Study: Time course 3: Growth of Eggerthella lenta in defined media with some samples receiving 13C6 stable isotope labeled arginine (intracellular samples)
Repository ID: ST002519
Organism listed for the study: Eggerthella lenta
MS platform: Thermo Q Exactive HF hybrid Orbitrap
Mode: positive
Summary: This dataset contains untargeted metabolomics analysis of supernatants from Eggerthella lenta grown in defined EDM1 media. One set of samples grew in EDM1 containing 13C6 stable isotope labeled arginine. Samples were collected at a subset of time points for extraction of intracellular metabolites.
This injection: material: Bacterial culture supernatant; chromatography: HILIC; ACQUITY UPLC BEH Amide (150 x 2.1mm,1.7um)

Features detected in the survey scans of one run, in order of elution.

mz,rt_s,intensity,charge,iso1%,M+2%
117.139,438,9.3e4,-,-,-
113.964,438,4.9e4,-,-,-
136.076,439,6.3e5,1,8,-
77.039,439,4.9e5,1,8,-
106.086,439,2.3e5,-,-,-
214.070,439,2.2e5,-,-,-
74.099,439,2.1e5,-,-,-
73.076,439,1.8e5,-,-,-
196.180,439,1.1e5,-,-,-
125.107,439,9.5e4,-,-,-
60.056,439,7.5e4,-,-,-
113.071,439,6.4e4,-,-,-
170.129,439,5.6e4,-,-,-
228.197,439,5.4e4,-,-,-
164.136,439,5.0e4,-,-,-
90.055,439,2.0e5,-,-,-
171.113,439,1.7e5,-,-,-
214.112,439,1.3e5,-,-,-
245.005,439,9.1e4,-,-,-
287.939,439,6.9e4,-,-,-
225.970,439,4.8e4,-,-,-
214.129,439,4.7e4,-,-,-
72.081,440,5.5e5,-,-,-
194.022,440,1.8e5,-,-,-
209.997,440,1.4e5,-,-,-
390.984,440,6.2e4,-,-,-
214.977,440,6.0e4,-,-,-
239.954,440,4.5e4,-,-,-
145.097,440,1.6e5,-,-,-
150.576,440,1.2e5,-,-,-
237.036,440,1.0e5,-,-,-
502.080,440,9.1e4,-,-,-
132.097,440,8.4e4,-,-,-
74.024,440,6.2e4,-,-,-
214.053,440,4.6e4,-,-,-
61.011,441,4.2e5,-,-,-
87.026,441,3.7e5,-,-,-
353.029,441,2.0e5,-,-,-
352.021,441,1.9e5,-,-,-
151.056,441,1.7e5,-,-,-
134.031,441,1.3e5,-,-,-
501.072,441,1.2e5,-,-,-
392.985,441,7.6e4,-,-,-
84.044,441,5.8e4,-,-,-
504.080,441,5.7e4,-,-,-
105.052,441,5.5e4,-,-,-
363.141,441,5.1e4,-,-,-
85.028,441,4.8e4,-,-,-
105.037,441,4.7e4,-,-,-
89.042,441,4.4e4,-,-,-
148.043,442,1.6e5,-,-,-
248.975,442,1.2e5,-,-,-
377.011,442,1.2e5,-,-,-
375.010,442,1.1e5,-,-,-
355.029,442,7.2e4,-,-,-
249.983,442,6.8e4,-,-,-
105.001,442,6.5e4,-,-,-
166.053,442,5.9e4,-,-,-
379.007,442,5.5e4,-,-,-
523.053,442,5.1e4,-,-,-
539.028,442,4.7e4,-,-,-
138.055,442,4.3e4,-,-,-
119.086,442,4.1e4,-,-,-
420.009,442,4.1e4,-,-,-
63.773,442,1.2e5,-,-,-
221.093,442,9.8e4,-,-,-
63.774,442,8.2e4,-,-,-
271.966,442,8.1e4,-,-,-
256.095,442,5.5e4,-,-,-
122.081,443,8.6e4,-,-,-
214.064,443,7.8e4,-,-,-
158.095,443,5.7e4,-,-,-
126.066,444,4.7e4,-,-,-
103.087,445,4.9e4,-,-,-
198.177,445,1.3e5,-,-,-
196.156,445,4.6e4,-,-,-
210.124,446,2.2e5,-,-,-
182.082,446,7.4e4,-,-,-
99.092,446,4.9e4,-,-,-
194.118,447,2.8e5,-,-,-
196.181,447,1.0e5,-,-,-
72.081,448,6.0e5,-,-,-
214.029,448,1.2e5,-,-,-
159.969,448,6.4e4,-,-,-
122.064,449,2.6e5,-,-,-
105.037,449,1.8e5,-,-,-
105.070,449,9.8e4,-,-,-
213.207,449,4.7e4,-,-,-
73.076,449,1.2e5,-,-,-
196.156,449,4.6e4,-,-,-
231.103,449,4.5e4,-,-,-
141.066,451,4.5e4,-,-,-
124.087,452,4.9e5,1,5,-
83.060,453,1.2e5,-,-,-
184.985,453,7.7e4,-,-,-
147.090,453,6.2e4,-,-,-
162.076,453,4.6e4,-,-,-
133.106,453,3.3e5,-,-,-
214.067,453,1.1e5,-,-,-
214.130,453,5.1e4,-,-,-
198.177,454,1.2e5,-,-,-
215.105,454,6.2e4,-,-,-
88.112,454,6.0e4,-,-,-
132.108,454,5.1e4,-,-,-
128.082,454,4.4e4,-,-,-
214.071,455,1.9e5,-,-,-
214.124,455,5.8e4,-,-,-
195.122,455,4.6e4,-,-,-
89.107,457,1.1e5,-,-,-
214.116,457,5.9e4,-,-,-
231.091,457,4.6e5,-,-,-
158.019,457,1.6e5,-,-,-
130.050,457,8.2e4,-,-,-
176.009,457,6.8e4,-,-,-
242.019,457,6.2e4,-,-,-
159.077,457,5.9e4,-,-,-
363.091,458,2.5e5,-,-,-
123.044,458,1.8e5,-,-,-
91.054,458,9.4e4,-,-,-
71.073,458,6.1e4,-,-,-
165.055,459,5.6e5,-,-,-
136.076,460,6.6e5,-,-,-
116.080,460,5.6e5,-,-,-
362.020,460,5.2e5,-,-,-
64.016,460,5.1e5,-,-,-
367.083,460,4.8e5,-,-,-
329.153,460,4.4e5,1,15,-
433.055,460,4.4e5,-,-,-
431.984,460,4.1e5,-,-,-
363.997,460,4.0e5,-,-,-
218.114,460,3.7e5,-,-,-
240.096,460,3.1e5,-,-,-
201.087,460,2.7e5,-,-,-
157.097,460,2.7e5,-,-,-
362.927,460,2.5e5,-,-,-
503.059,460,2.4e5,-,-,-
499.972,460,2.3e5,-,-,-
218.152,460,2.2e5,-,-,-
211.069,460,2.1e5,-,-,-
501.042,460,2.0e5,-,-,-
572.115,460,1.8e5,-,-,-
640.103,460,1.7e5,-,-,-
366.013,460,1.6e5,-,-,-
294.939,460,1.6e5,-,-,-
638.088,460,1.5e5,-,-,-
707.145,460,1.4e5,-,-,-
189.087,460,1.4e5,-,-,-
430.914,460,1.3e5,-,-,-
274.028,460,1.1e5,-,-,-
606.644,460,1.1e5,-,-,-
220.167,460,9.6e4,-,-,-
504.128,460,2.1e5,-,-,-
84.081,460,1.7e5,-,-,-
230.038,460,1.6e5,-,-,-
569.029,460,1.4e5,-,-,-
571.045,460,1.4e5,-,-,-
711.176,460,1.3e5,-,-,-
298.025,461,4.0e5,-,-,-
709.161,461,1.4e5,-,-,-
115.719,461,3.9e5,-,-,-
331.169,461,3.7e5,-,-,-
104.071,461,3.2e5,-,-,-
435.070,461,1.8e5,-,-,-
68.050,461,1.3e5,-,-,-
84.044,461,5.9e4,-,-,-
573.187,462,5.7e5,1,43,-
143.082,462,5.3e5,-,-,-
503.656,462,4.9e5,-,-,-
502.113,462,4.7e5,-,-,-
491.657,462,3.4e5,-,-,-
502.648,462,3.3e5,-,-,-
641.174,462,3.2e5,-,-,-
159.096,462,3.1e5,-,-,-
504.663,462,3.0e5,2,42,-
639.157,462,3.0e5,-,-,-
708.216,462,2.9e5,-,-,-
492.665,462,2.8e5,2,31,-
710.230,462,2.2e5,-,-,-
311.233,462,2.2e5,-,-,-
500.136,462,2.2e5,-,-,-
570.100,462,2.0e5,-,-,-
438.157,462,1.9e5,-,-,-
118.448,462,1.5e5,-,-,-
299.096,462,1.5e5,-,-,-
73.077,462,1.4e5,-,-,-
117.726,462,1.3e5,-,-,-
80.050,462,1.2e5,-,-,-
572.679,462,9.6e4,-,-,-
116.423,463,4.0e5,-,-,-
71.062,463,8.2e4,-,-,-
71.073,463,6.9e4,-,-,-
115.720,463,3.8e5,-,-,-
116.081,464,6.1e5,-,-,-
154.027,464,5.9e5,-,-,-
77.039,464,5.6e5,-,-,-
176.009,464,3.4e5,-,-,-
275.098,464,3.3e5,-,-,-
390.162,464,2.3e5,-,-,-
180.075,464,1.3e5,-,-,-
121.065,464,9.4e4,-,-,-
116.095,464,6.8e5,-,-,-
70.055,464,9.3e4,-,-,-
145.170,464,8.2e4,-,-,-
117.051,464,7.0e4,-,-,-
80.948,464,5.4e4,-,-,-
231.134,465,1.6e5,-,-,-
213.213,465,1.3e5,-,-,-
174.128,465,6.3e4,-,-,-
214.030,466,2.6e5,-,-,-
129.102,466,9.4e4,-,-,-
161.092,466,1.8e5,-,-,-
114.066,466,1.8e5,-,-,-
198.177,466,1.7e5,-,-,-
221.051,466,1.3e5,-,-,-
102.091,466,9.2e4,-,-,-
91.054,466,7.8e4,-,-,-
155.118,466,6.0e4,-,-,-
146.092,466,5.1e4,-,-,-
134.106,466,4.9e4,-,-,-
148.097,467,6.1e5,1,8,-
142.086,467,2.6e5,-,-,-
125.107,467,1.3e5,-,-,-
105.070,467,1.0e5,-,-,-
196.183,467,7.6e4,-,-,-
121.084,467,5.9e4,-,-,-
237.978,467,5.5e4,-,-,-
142.001,467,4.6e4,-,-,-
371.316,467,4.5e4,-,-,-
139.050,467,4.2e4,-,-,-
77.039,467,6.6e5,1,9,-
120.103,467,3.4e5,-,-,-
60.045,467,2.2e5,-,-,-
100.112,467,2.0e5,-,-,-
130.098,467,1.3e5,-,-,-
239.993,467,7.0e4,-,-,-
114.128,467,5.1e4,-,-,-
214.149,468,3.2e5,1,12,-
88.076,468,2.1e5,-,-,-
214.064,468,1.0e5,-,-,-
134.081,468,8.8e4,-,-,-
200.073,468,8.0e4,-,-,-
228.105,468,7.7e4,-,-,-
139.098,468,7.5e4,-,-,-
214.119,468,7.3e4,-,-,-
88.112,468,7.0e4,-,-,-
131.082,468,5.9e4,-,-,-
196.219,468,4.8e4,-,-,-
250.178,468,4.2e4,-,-,-
142.004,469,1.7e5,-,-,-
186.149,469,1.4e5,-,-,-
142.098,469,6.9e4,-,-,-
234.115,469,6.6e4,-,-,-
126.103,469,5.8e4,-,-,-
218.011,469,5.4e4,-,-,-
198.194,469,4.2e4,-,-,-
165.064,469,4.8e4,-,-,-
144.102,470,2.7e5,-,-,-
214.112,470,2.3e5,-,-,-
196.179,470,2.0e5,-,-,-
189.069,470,1.4e5,-,-,-
172.134,470,7.4e4,-,-,-
159.121,470,6.3e4,-,-,-
160.043,470,5.9e4,-,-,-
162.907,470,4.4e4,-,-,-
115.095,470,4.4e4,-,-,-
75.100,471,4.4e5,-,-,-
259.148,471,2.9e5,1,18,-
128.118,471,1.7e5,-,-,-
215.043,471,1.4e5,-,-,-
194.118,471,1.4e5,-,-,-
215.104,471,1.2e5,-,-,-
113.107,471,1.1e5,-,-,-
115.123,471,1.1e5,-,-,-
214.977,471,1.0e5,-,-,-
222.145,471,9.2e4,-,-,-
213.208,471,8.6e4,-,-,-
60.064,471,7.6e4,-,-,-
127.087,471,6.7e4,-,-,-
153.102,471,6.6e4,-,-,-
196.119,471,5.6e4,-,-,-
233.122,471,5.3e4,-,-,-
141.139,471,5.1e4,-,-,-
90.091,471,4.9e4,-,-,-
220.170,471,4.4e4,-,-,-
241.091,471,5.0e5,-,-,-
219.109,471,4.9e5,-,-,-
214.033,471,3.0e5,-,-,-
202.082,471,2.2e5,-,-,-
159.077,471,8.0e4,-,-,-
77.039,473,6.6e5,-,-,-
127.050,473,1.4e5,-,-,-
214.123,474,8.2e4,-,-,-
214.153,474,4.2e4,-,-,-
231.091,475,2.9e5,-,-,-
197.168,475,7.4e4,-,-,-
189.135,475,6.7e4,-,-,-
214.067,476,2.3e5,-,-,-
85.076,476,1.0e5,-,-,-
98.097,476,7.8e4,-,-,-
210.197,476,6.0e4,-,-,-
128.107,476,5.8e4,-,-,-
214.210,476,4.3e4,-,-,-
183.150,476,4.1e4,-,-,-
75.100,476,3.7e5,-,-,-
201.984,476,2.0e5,-,-,-
214.048,476,7.4e4,-,-,-
164.136,477,8.0e4,-,-,-
74.094,477,6.1e4,-,-,-
470.812,477,5.6e4,-,-,-
245.948,477,4.9e4,-,-,-
239.106,477,5.3e4,-,-,-
182.165,477,4.6e4,-,-,-
169.108,478,1.4e5,-,-,-
313.143,478,6.9e4,-,-,-
169.105,479,2.8e5,-,-,-
214.112,479,2.1e5,-,-,-
134.081,479,1.4e5,-,-,-
169.139,479,1.0e5,-,-,-
169.114,479,8.2e4,-,-,-
170.095,479,3.2e5,-,-,-
92.037,479,2.4e5,-,-,-
151.087,479,1.6e5,-,-,-
196.151,479,6.5e4,-,-,-
153.068,479,4.4e4,-,-,-
139.123,480,6.7e5,-,-,-
198.177,480,2.2e5,-,-,-
97.969,480,1.2e5,-,-,-
170.129,480,9.3e4,-,-,-
214.059,480,8.5e4,-,-,-
198.124,480,7.9e4,-,-,-
139.988,480,7.5e4,-,-,-
198.196,480,7.2e4,-,-,-
198.160,480,4.3e4,-,-,-
77.039,480,6.1e5,-,-,-
141.959,480,5.5e5,-,-,-
111.092,480,2.6e5,-,-,-
196.161,480,2.3e5,-,-,-
124.076,480,2.0e5,-,-,-
98.071,480,1.2e5,-,-,-
215.104,480,1.0e5,-,-,-
200.192,480,8.3e4,-,-,-
132.076,480,8.2e4,-,-,-
167.154,480,8.1e4,-,-,-
89.060,480,6.1e4,-,-,-
169.716,480,5.3e4,-,-,-
157.134,480,4.9e4,-,-,-
214.211,480,4.8e4,-,-,-
172.957,480,4.7e4,-,-,-
124.087,481,1.6e5,-,-,-
86.060,481,1.4e5,-,-,-
196.156,481,8.5e4,-,-,-
211.962,481,6.6e4,-,-,-
60.056,481,6.4e4,-,-,-
96.081,481,5.6e4,-,-,-
213.104,481,5.3e4,-,-,-
195.123,481,5.0e4,-,-,-
213.976,481,5.0e4,-,-,-
182.191,481,4.2e4,-,-,-
214.109,482,3.4e5,-,-,-
105.045,482,1.7e5,-,-,-
261.145,482,1.6e5,-,-,-
93.074,482,7.6e4,-,-,-
196.187,482,5.4e4,-,-,-
140.127,482,5.1e4,-,-,-
94.065,482,4.9e4,-,-,-
492.817,482,4.5e4,-,-,-
214.145,482,2.6e5,-,-,-
169.057,482,1.2e5,-,-,-
119.086,482,7.1e4,-,-,-
78.042,482,6.5e4,-,-,-
134.019,482,5.2e4,-,-,-
154.076,482,4.3e4,-,-,-
139.963,482,4.2e4,-,-,-
453.785,482,4.2e4,-,-,-
142.004,483,1.8e5,-,-,-
224.150,483,8.7e4,-,-,-
147.022,483,8.6e4,-,-,-
214.053,483,7.4e4,-,-,-
150.113,483,5.4e4,-,-,-
218.091,484,5.9e4,-,-,-
147.077,484,5.5e5,-,-,-
78.042,485,4.3e4,-,-,-
214.150,485,2.8e5,-,-,-
606.369,485,5.3e4,-,-,-
60.045,486,3.7e5,-,-,-
214.032,486,2.9e5,-,-,-
154.109,486,1.1e5,-,-,-
218.153,486,4.8e4,-,-,-
158.035,486,4.8e4,-,-,-
140.962,486,4.4e4,-,-,-
198.177,487,2.4e5,-,-,-
159.969,487,8.9e4,-,-,-
140.996,487,8.0e4,-,-,-
196.156,487,7.4e4,-,-,-
74.099,487,6.8e4,-,-,-
196.120,487,6.0e4,-,-,-
103.956,487,5.4e4,-,-,-
220.170,487,4.3e4,-,-,-
368.058,487,8.9e4,-,-,-
78.042,487,4.5e4,-,-,-
